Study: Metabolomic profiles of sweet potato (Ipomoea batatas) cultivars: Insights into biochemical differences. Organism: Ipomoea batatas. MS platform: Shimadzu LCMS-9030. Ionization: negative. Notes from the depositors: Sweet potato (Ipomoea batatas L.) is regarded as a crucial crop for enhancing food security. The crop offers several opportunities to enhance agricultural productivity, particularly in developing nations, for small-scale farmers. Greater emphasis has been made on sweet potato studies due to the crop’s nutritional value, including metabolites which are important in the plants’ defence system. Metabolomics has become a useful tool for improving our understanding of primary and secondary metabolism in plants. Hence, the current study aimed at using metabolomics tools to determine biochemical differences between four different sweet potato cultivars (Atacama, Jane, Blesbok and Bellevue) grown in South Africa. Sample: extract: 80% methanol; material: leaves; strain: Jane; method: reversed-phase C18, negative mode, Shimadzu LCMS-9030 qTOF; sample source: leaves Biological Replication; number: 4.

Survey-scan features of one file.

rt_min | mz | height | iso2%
0.64 | 191.4291 | 1.4e3 | -
0.65 | 549.1676 | 2.6e3 | -
0.65 | 173.0453 | 1.2e3 | -
0.65 | 437.1116 | 3.8e3 | -
0.65 | 191.2774 | 2.1e3 | -
0.65 | 195.0503 | 2.1e3 | -
0.65 | 223.0459 | 1.6e3 | -
0.65 | 191.5706 | 1.1e3 | -
0.65 | 377.1977 | 2.5e3 | -
0.66 | 365.0796 | 4.4e3 | -
0.66 | 533.3196 | 3.6e3 | -
0.66 | 110.9847 | 2.4e3 | -
0.66 | 245.0430 | 1.8e3 | -
0.66 | 384.0870 | 1.7e3 | -
0.66 | 377.0494 | 1.5e3 | -
0.66 | 435.1261 | 4.0e3 | -
0.66 | 254.0517 | 2.4e3 | -
0.66 | 134.0171 | 1.7e3 | -
0.66 | 451.0186 | 1.3e3 | -
0.67 | 436.1207 | 1.9e3 | -
0.67 | 390.1097 | 3.6e3 | -
0.67 | 303.0487 | 3.4e3 | -
0.67 | 291.0486 | 2.8e3 | -
0.67 | 319.0543 | 1.4e3 | -
0.67 | 663.0681 | 1.3e3 | -
0.67 | 191.9797 | 1.2e3 | -
0.67 | 239.0771 | 3.8e3 | -
0.67 | 289.0321 | 2.8e3 | -
0.68 | 181.0713 | 2.6e3 | -
0.68 | 405.0567 | 1.6e3 | -
0.68 | 601.1760 | 2.1e3 | -
0.68 | 226.9965 | 1.2e3 | -
0.70 | 219.0145 | 1.9e3 | -
0.70 | 362.9972 | 2.3e3 | -
0.70 | 186.0255 | 1.2e3 | -
0.70 | 422.0426 | 1.2e3 | -
0.71 | 145.0138 | 2.0e3 | -
0.71 | 101.0239 | 1.6e3 | -
0.71 | 364.9009 | 1.5e3 | -
0.71 | 496.9144 | 2.1e3 | -
0.71 | 423.0028 | 1.7e3 | -
0.71 | 470.9592 | 1.2e3 | -
0.72 | 134.0469 | 1.8e3 | -
0.72 | 422.0063 | 2.2e3 | -
0.72 | 650.9870 | 1.2e3 | -
0.72 | 556.9307 | 2.3e3 | -
0.72 | 191.2377 | 1.3e3 | -
0.73 | 405.0235 | 2.6e3 | -
0.73 | 594.8870 | 1.7e3 | -
0.73 | 688.9431 | 1.3e3 | -
0.74 | 571.0929 | 2.6e3 | -
0.74 | 326.9444 | 2.2e3 | -
0.74 | 191.2223 | 1.1e3 | -
0.74 | 433.0030 | 2.8e3 | -
0.74 | 435.9590 | 1.7e3 | -
0.74 | 415.0056 | 1.7e3 | -
0.74 | 547.0384 | 1.7e3 | -
0.74 | 191.4124 | 1.1e3 | -
0.75 | 442.9781 | 2.0e3 | -
0.75 | 707.0214 | 1.5e3 | -
0.75 | 129.0188 | 3.6e3 | -
0.75 | 583.0918 | 1.1e3 | -
0.76 | 243.0618 | 1.2e3 | -
0.76 | 191.1675 | 1.1e3 | -
0.77 | 440.0828 | 2.8e3 | -
0.77 | 191.1552 | 1.9e3 | -
0.77 | 205.0352 | 4.2e3 | -
0.77 | 417.0224 | 1.2e3 | -
0.77 | 435.0162 | 1.1e3 | -
0.77 | 221.0301 | 1.8e3 | -
0.77 | 326.9817 | 1.8e3 | -
0.78 | 413.0939 | 1.7e3 | -
0.78 | 318.0583 | 1.7e3 | -
0.78 | 175.0243 | 1.2e3 | -
0.79 | 563.1466 | 1.6e3 | -
0.79 | 191.1366 | 1.3e3 | -
0.79 | 513.1165 | 2.4e3 | -
0.79 | 365.0834 | 1.1e3 | -
0.80 | 405.0278 | 1.6e3 | -
0.80 | 441.0784 | 1.5e3 | -
0.80 | 117.0190 | 1.4e3 | -
0.80 | 191.1523 | 1.8e3 | -
0.80 | 360.0719 | 1.7e3 | -
0.80 | 459.1360 | 1.6e3 | -
0.81 | 533.2938 | 1.2e3 | -
0.81 | 337.0443 | 3.1e3 | -
0.82 | 533.3072 | 1.5e3 | -
0.82 | 371.1206 | 1.5e3 | -
0.82 | 191.2013 | 1.1e3 | -
0.83 | 147.0295 | 3.6e3 | -
0.83 | 551.1631 | 1.5e3 | -
0.84 | 422.0819 | 1.3e3 | -
0.84 | 586.0487 | 1.1e3 | -
0.84 | 489.1463 | 1.4e3 | -
0.84 | 144.0662 | 1.2e3 | -
0.85 | 322.1144 | 3.4e3 | -
0.85 | 242.0671 | 1.5e3 | -
0.86 | 405.0630 | 1.8e3 | -
0.86 | 275.0183 | 1.1e3 | -
0.86 | 451.0875 | 1.1e3 | -
0.86 | 385.1302 | 1.4e3 | -
0.88 | 471.0776 | 1.8e3 | -
0.88 | 415.1462 | 1.4e3 | -
0.89 | 467.0505 | 1.3e3 | -
0.89 | 133.0504 | 1.2e3 | -
0.90 | 283.0685 | 1.5e3 | -
0.91 | 457.0696 | 1.5e3 | -
0.91 | 423.0642 | 1.3e3 | -
0.91 | 297.0980 | 1.5e3 | -
0.92 | 339.0934 | 1.7e3 | -
0.92 | 545.1273 | 1.5e3 | -
0.93 | 379.1064 | 1.6e3 | -
0.93 | 493.1570 | 1.4e3 | -
0.93 | 585.1680 | 1.3e3 | -
0.93 | 399.0655 | 1.1e3 | -
0.94 | 372.1021 | 2.5e3 | -
0.94 | 355.1248 | 2.4e3 | -
0.95 | 389.0493 | 1.6e3 | -
0.96 | 243.0514 | 2.8e3 | -
0.96 | 301.0933 | 1.4e3 | -
0.96 | 347.0984 | 1.3e3 | -
0.96 | 507.1388 | 1.3e3 | -
0.96 | 309.1189 | 2.9e3 | -
0.96 | 373.0757 | 1.4e3 | -
0.98 | 127.0033 | 1.9e3 | -
0.98 | 332.0706 | 1.7e3 | -
0.99 | 397.0629 | 2.6e3 | -
1.03 | 423.0579 | 1.7e3 | -
1.04 | 379.0523 | 1.8e3 | -
1.04 | 411.0787 | 3.2e3 | -
1.04 | 455.1018 | 1.2e3 | -
1.05 | 219.0145 | 1.3e3 | -
1.06 | 300.0207 | 1.2e3 | -
1.07 | 336.1090 | 1.7e3 | -
1.07 | 282.0103 | 1.1e3 | -
1.07 | 191.1394 | 1.6e3 | -
1.08 | 259.0433 | 1.6e3 | -
1.09 | 164.0718 | 3.2e3 | -
1.10 | 566.1242 | 2.2e3 | -
1.10 | 325.1142 | 1.4e3 | -
1.10 | 343.1036 | 1.1e3 | -
1.10 | 396.0327 | 1.2e3 | -
1.11 | 191.1406 | 1.3e3 | -
1.14 | 273.0020 | 3.3e3 | -
1.14 | 254.9912 | 1.4e3 | -
1.14 | 343.1036 | 1.1e3 | -
1.15 | 274.9995 | 1.5e3 | -
1.16 | 237.0440 | 1.4e3 | -
1.16 | 473.1317 | 1.3e3 | -
1.17 | 389.1120 | 1.5e3 | -
1.20 | 261.0074 | 3.0e3 | -
1.20 | 342.0921 | 1.8e3 | -
1.21 | 131.0345 | 2.3e3 | -
1.22 | 504.1448 | 1.1e3 | -
1.24 | 311.1348 | 2.7e3 | -
1.25 | 503.1415 | 4.0e3 | -
1.27 | 353.2048 | 3.3e3 | -
1.27 | 433.0995 | 1.2e3 | -
1.28 | 370.0861 | 2.0e3 | -
1.28 | 302.0602 | 1.7e3 | -
1.29 | 353.1990 | 2.1e3 | -
1.30 | 567.1342 | 1.2e3 | -
1.31 | 353.2202 | 3.7e3 | -
1.32 | 392.0478 | 1.1e3 | -
1.32 | 178.9937 | 2.8e3 | -
1.32 | 353.2221 | 2.3e3 | -
1.32 | 567.0979 | 1.2e3 | -
1.33 | 421.0718 | 2.4e3 | -
1.33 | 353.3678 | 1.2e3 | -
1.33 | 353.5950 | 1.2e3 | -
1.33 | 539.1177 | 1.7e3 | -
1.34 | 767.1216 | 1.5e3 | -
1.34 | 473.0405 | 3.3e3 | -
1.35 | 353.6788 | 1.7e3 | -
1.36 | 353.6977 | 1.7e3 | -
1.36 | 353.5777 | 1.9e3 | -
1.37 | 218.1033 | 4.4e3 | -
1.37 | 353.4157 | 1.8e3 | -
1.38 | 353.6510 | 1.4e3 | -
1.38 | 747.1429 | 1.3e3 | -
1.40 | 377.0835 | 1.8e3 | -
1.40 | 353.5991 | 2.2e3 | -
1.41 | 465.0692 | 1.7e3 | -
1.41 | 354.0542 | 1.5e3 | -
1.42 | 495.9950 | 1.8e3 | -
1.42 | 353.6633 | 1.2e3 | -
1.43 | 353.6573 | 2.3e3 | -
1.43 | 377.0782 | 1.7e3 | -
1.44 | 353.5542 | 2.6e3 | -
1.44 | 354.1861 | 1.3e3 | -
1.44 | 354.0113 | 2.0e3 | -
1.44 | 707.3430 | 2.4e3 | -
1.44 | 715.1699 | 1.8e3 | -
1.45 | 707.3615 | 2.0e3 | -
1.45 | 353.7456 | 1.5e3 | -
1.45 | 354.2316 | 2.5e3 | -
1.45 | 353.7243 | 2.4e3 | -
1.45 | 353.5260 | 1.7e3 | -
1.45 | 353.2886 | 1.3e3 | -
1.45 | 354.5402 | 1.3e3 | -
1.45 | 732.1720 | 1.3e3 | -
1.46 | 203.0824 | 1.9e3 | -
1.46 | 545.1160 | 1.4e3 | -
1.46 | 708.3549 | 1.2e3 | -
1.46 | 723.1791 | 3.3e3 | -
1.47 | 352.9994 | 1.1e3 | -
1.47 | 356.0980 | 3.5e3 | -
1.47 | 315.1086 | 1.4e3 | -
1.48 | 761.1021 | 4.3e3 | -
1.48 | 353.6997 | 2.6e3 | -
1.48 | 353.7877 | 2.0e3 | -
1.48 | 354.2548 | 1.6e3 | -
1.48 | 353.5095 | 2.9e3 | -
1.48 | 353.8332 | 2.4e3 | -
1.48 | 354.3661 | 2.0e3 | -
1.48 | 354.4836 | 1.4e3 | -
1.49 | 179.0349 | 3.2e3 | -
1.49 | 353.7653 | 2.4e3 | -
1.49 | 135.0448 | 2.1e3 | -
1.49 | 706.1728 | 1.1e3 | -
1.49 | 353.3661 | 2.2e3 | -
1.49 | 354.3256 | 2.0e3 | -
1.49 | 354.2771 | 1.9e3 | -
1.49 | 354.4326 | 1.9e3 | -
1.49 | 708.3303 | 1.8e3 | -
1.49 | 353.9889 | 1.7e3 | -
1.49 | 354.8129 | 1.2e3 | -
1.49 | 354.6335 | 1.1e3 | -
1.49 | 353.5964 | 2.5e3 | -
1.49 | 354.4106 | 1.9e3 | -
1.49 | 353.4295 | 1.5e3 | -
1.49 | 719.1158 | 1.4e3 | -
1.50 | 760.0963 | 4.3e3 | -
1.50 | 746.1435 | 2.6e3 | -
1.50 | 353.4154 | 1.6e3 | -
1.50 | 453.0584 | 1.2e3 | -
1.50 | 351.0726 | 2.2e3 | -
1.50 | 762.1052 | 1.7e3 | -
1.50 | 353.9662 | 1.4e3 | -
1.50 | 354.6898 | 1.3e3 | -
1.50 | 353.4848 | 2.9e3 | -
1.50 | 355.2055 | 2.4e3 | -
1.50 | 354.5136 | 1.4e3 | -
1.51 | 353.3601 | 3.4e3 | -
1.51 | 353.7240 | 2.7e3 | -
1.51 | 353.6789 | 1.6e3 | -
1.51 | 354.7471 | 1.3e3 | -
1.51 | 354.3896 | 1.6e3 | -
1.51 | 731.1708 | 4.2e3 | -
1.51 | 353.4581 | 2.4e3 | -
1.52 | 353.6217 | 2.9e3 | -
1.52 | 354.2083 | 2.9e3 | -
1.52 | 353.5775 | 2.6e3 | -
1.52 | 452.0613 | 2.5e3 | -
1.52 | 353.9453 | 2.4e3 | -
1.52 | 354.3446 | 1.8e3 | -
1.52 | 354.3020 | 1.9e3 | -
1.52 | 353.8980 | 1.5e3 | -
1.53 | 353.0395 | 1.9e3 | -
1.53 | 354.0549 | 1.7e3 | -
1.53 | 353.3899 | 3.1e3 | -
1.53 | 354.4579 | 1.6e3 | -
1.53 | 353.6566 | 2.2e3 | -
1.53 | 705.1685 | 2.1e3 | -
1.53 | 354.0112 | 1.3e3 | -
1.54 | 353.3308 | 2.8e3 | -
1.54 | 353.9234 | 1.6e3 | -
1.54 | 355.2304 | 1.4e3 | -
1.54 | 367.0178 | 1.2e3 | -
1.54 | 352.0760 | 1.1e3 | -
1.54 | 366.0219 | 2.1e3 | -
1.54 | 707.3282 | 1.9e3 | -
1.54 | 367.0674 | 1.1e3 | -
1.54 | 707.3634 | 1.2e3 | -
1.55 | 353.0126 | 1.9e3 | -
1.56 | 353.4432 | 1.1e3 | -
1.57 | 751.1480 | 2.6e3 | -
1.57 | 452.0058 | 1.8e3 | -
1.57 | 353.6963 | 1.3e3 | -
1.58 | 453.0127 | 3.1e3 | -
1.59 | 375.1864 | 1.2e3 | -
1.59 | 437.0414 | 2.2e3 | -
1.60 | 411.0468 | 1.6e3 | -
1.60 | 353.6501 | 1.5e3 | -
1.61 | 353.2209 | 3.9e3 | -
1.63 | 691.1527 | 2.3e3 | -
1.63 | 353.2985 | 1.4e3 | -
1.64 | 315.0723 | 1.9e3 | -
1.64 | 443.0583 | 1.9e3 | -
1.65 | 448.1182 | 1.1e3 | -
1.68 | 353.2002 | 2.3e3 | -
1.68 | 375.0309 | 1.8e3 | -
1.68 | 366.0838 | 1.3e3 | -
1.69 | 383.0622 | 1.3e3 | -
1.69 | 299.0775 | 1.2e3 | -
1.70 | 342.0914 | 4.3e3 | -
1.71 | 533.1522 | 1.1e3 | -
1.72 | 353.2071 | 2.5e3 | -
1.72 | 285.0616 | 2.4e3 | -
1.72 | 343.0954 | 1.1e3 | -
1.72 | 462.1345 | 1.1e3 | -
1.74 | 353.2118 | 1.4e3 | -
1.77 | 461.1308 | 4.3e3 | -
1.78 | 219.0509 | 2.4e3 | -
1.79 | 503.1413 | 2.0e3 | -
1.82 | 138.0274 | 1.7e3 | -
1.90 | 379.0792 | 1.2e3 | -
1.91 | 311.0773 | 1.6e3 | -
1.92 | 515.1413 | 1.9e3 | -
1.97 | 229.1558 | 1.3e3 | -
1.98 | 361.1135 | 1.3e3 | -
2.00 | 189.0768 | 1.5e3 | -
2.00 | 379.0821 | 1.3e3 | -
2.01 | 343.1034 | 4.3e3 | -
2.02 | 336.0675 | 2.9e3 | -
2.02 | 335.0741 | 1.5e3 | -
2.02 | 389.1100 | 1.1e3 | -
2.04 | 339.1299 | 2.0e3 | -
2.04 | 345.1027 | 2.6e3 | -
2.05 | 136.0399 | 2.0e3 | -
2.06 | 298.0933 | 3.2e3 | -
2.09 | 409.0741 | 1.7e3 | -
2.09 | 377.0652 | 1.4e3 | -
2.11 | 353.2114 | 2.3e3 | -
2.11 | 405.0595 | 1.9e3 | -
2.12 | 345.1076 | 1.4e3 | -
2.12 | 336.1092 | 1.2e3 | -
2.14 | 340.0758 | 1.4e3 | -
2.14 | 531.1172 | 1.8e3 | -
2.17 | 353.2109 | 2.1e3 | -
2.19 | 353.1992 | 2.0e3 | -
2.20 | 353.2231 | 1.2e3 | -
2.21 | 727.1955 | 2.5e3 | -
2.23 | 707.1840 | 2.1e3 | -
2.23 | 376.0737 | 1.2e3 | -
2.23 | 403.1614 | 3.8e3 | -
2.23 | 355.0941 | 2.8e3 | -
2.23 | 337.0939 | 1.4e3 | -
2.24 | 411.0469 | 1.4e3 | -
2.25 | 452.0051 | 1.2e3 | -
2.25 | 515.1413 | 1.4e3 | -
2.26 | 365.0519 | 1.2e3 | -
2.26 | 421.0755 | 2.4e3 | -
2.27 | 451.0586 | 1.4e3 | -
2.27 | 443.0577 | 1.2e3 | -
2.29 | 377.0776 | 1.9e3 | -
2.30 | 723.1796 | 1.2e3 | -
2.31 | 391.0654 | 1.5e3 | -
2.31 | 371.0898 | 1.4e3 | -
2.33 | 285.0440 | 2.4e3 | -
2.33 | 438.0724 | 1.2e3 | -
2.34 | 120.9961 | 1.4e3 | -
2.34 | 437.0706 | 4.1e3 | -
2.34 | 353.1967 | 1.6e3 | -
2.34 | 427.0421 | 1.3e3 | -
2.35 | 377.0855 | 1.8e3 | -
2.35 | 633.1507 | 1.8e3 | -
2.38 | 367.0648 | 2.2e3 | -
2.39 | 445.1357 | 1.6e3 | -
2.41 | 137.0239 | 1.8e3 | -
2.41 | 153.0190 | 1.3e3 | -
2.43 | 327.0731 | 1.6e3 | -
2.44 | 332.0591 | 1.6e3 | -
2.47 | 313.0929 | 2.1e3 | -
2.47 | 705.1685 | 2.0e3 | -
2.49 | 342.0891 | 3.0e3 | -
2.51 | 389.0884 | 1.9e3 | -
2.54 | 220.0612 | 2.6e3 | -
2.57 | 383.0986 | 1.2e3 | -
2.58 | 399.0937 | 2.3e3 | -
2.65 | 461.0704 | 2.0e3 | -
2.66 | 126.9046 | 2.1e3 | -
2.66 | 440.0920 | 1.7e3 | -
2.67 | 418.1075 | 1.3e3 | -
2.69 | 395.0987 | 2.3e3 | -
2.75 | 476.1417 | 1.5e3 | -
2.78 | 343.1025 | 2.9e3 | -
2.81 | 415.1251 | 1.1e3 | -
2.82 | 353.1458 | 2.7e3 | -
2.83 | 539.1091 | 2.1e3 | -
2.83 | 531.1153 | 2.6e3 | -
2.86 | 342.0915 | 4.2e3 | -
2.87 | 409.0759 | 3.3e3 | -
2.88 | 323.9573 | 1.3e3 | -
2.88 | 409.0456 | 1.2e3 | -
2.89 | 247.0221 | 2.0e3 | -
2.89 | 134.0369 | 1.5e3 | -
2.89 | 359.0772 | 3.1e3 | -
2.90 | 136.0481 | 2.3e3 | -
2.90 | 443.0577 | 1.6e3 | -
2.91 | 367.0648 | 3.8e3 | -
2.91 | 353.2926 | 1.1e3 | -
2.91 | 353.1993 | 1.8e3 | -
2.92 | 542.1233 | 1.3e3 | -
2.92 | 353.2209 | 3.5e3 | -
2.92 | 515.1413 | 2.0e3 | -
2.92 | 437.0429 | 1.6e3 | -
2.93 | 553.1154 | 1.7e3 | -
2.93 | 541.1173 | 3.1e3 | -
2.93 | 411.0470 | 2.0e3 | -
